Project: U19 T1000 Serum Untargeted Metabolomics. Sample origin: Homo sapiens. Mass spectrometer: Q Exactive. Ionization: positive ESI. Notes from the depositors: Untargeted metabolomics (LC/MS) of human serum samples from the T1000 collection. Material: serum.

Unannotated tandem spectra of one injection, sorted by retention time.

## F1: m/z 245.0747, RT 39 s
53.9472:3 114.0665:16 143.0323:6 245.0746:100

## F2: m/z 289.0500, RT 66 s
56.9654:5 90.9769:8 174.0231:8 192.0338:7 215.0497:8 217.0652:16 235.0758:4 243.0438:8 261.0550:100 262.0584:11 279.0656:24 284.0710:6

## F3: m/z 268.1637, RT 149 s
52.0832:4 54.9935:4 59.0496:5 80.9482:5 85.8668:5 85.8694:5 181.0175:8 193.8946:5 201.8408:5 208.1314:100 209.1347:15 251.1284:6 262.9905:6

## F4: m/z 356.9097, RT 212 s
83.0936:3 90.9768:100 120.1505:3 125.9350:3 162.8060:4 209.0871:3 220.9350:60 241.8914:3 243.8317:3 288.9218:21 351.0040:4

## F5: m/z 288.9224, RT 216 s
90.9768:100 201.0552:17 220.9349:35

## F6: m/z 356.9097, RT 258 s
56.0118:3 69.9261:3 89.1013:3 90.8931:4 90.9767:100 91.1219:3 220.9349:57 288.9220:26

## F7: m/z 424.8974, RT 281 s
80.9481:5 90.9768:100 103.0756:3 193.9238:3 220.9349:55 288.9222:32 344.1836:3 354.7596:4 367.2951:3 378.9540:4 382.7137:3

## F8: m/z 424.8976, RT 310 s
71.9772:3 80.9481:4 90.9767:100 148.1147:3 179.0350:4 220.9348:70 256.2533:4 263.3174:4 280.8544:3 288.9224:36 301.8625:3 304.7531:4 345.8649:3 354.8735:3 357.2029:4 410.9528:4

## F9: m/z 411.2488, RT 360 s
50.9948:3 64.9779:3 80.0328:4 80.9481:14 83.9631:4 90.9767:14 91.8927:9 94.0001:4 94.0397:4 103.0569:4 156.9841:4 216.9237:5 308.7775:5 319.3270:5 343.2223:100 343.2432:5 344.2257:24 345.2373:9 367.2603:7 411.2481:6

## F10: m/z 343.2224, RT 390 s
50.9622:3 59.9250:2 63.9063:3 68.0351:2 80.9481:15 82.9452:5 90.9767:11 105.0337:19 112.8816:3 146.0846:3 163.0756:17 203.8773:4 238.1476:3 260.3218:3 303.0805:3 343.2224:100

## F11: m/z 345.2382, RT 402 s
54.0602:4 59.0557:4 62.9822:44 63.9404:4 64.9778:8 80.9481:14 82.9451:8 89.0599:10 90.9768:100 126.0564:4 151.0974:6 158.9641:15 212.0793:5 217.7651:5 236.9071:9 273.8665:5 279.7861:7 345.2383:58

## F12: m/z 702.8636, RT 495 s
90.9768:50 158.9643:52 226.9518:100 227.9552:3 294.9397:4 362.9269:15

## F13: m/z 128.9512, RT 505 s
60.0449:4 77.9991:15 84.0810:7 86.0066:7 86.9642:3 87.0042:100 88.9528:24 96.0095:6 100.0244:3 100.0759:3 106.9634:4 111.9687:3 113.9640:46

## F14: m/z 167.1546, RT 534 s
84.9599:100 102.9704:15 120.9811:3 125.9865:5 143.9972:5 167.1546:25

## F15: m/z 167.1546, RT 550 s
84.9599:100 102.9704:18 120.9812:5 125.9865:3 143.9971:5 167.1546:22
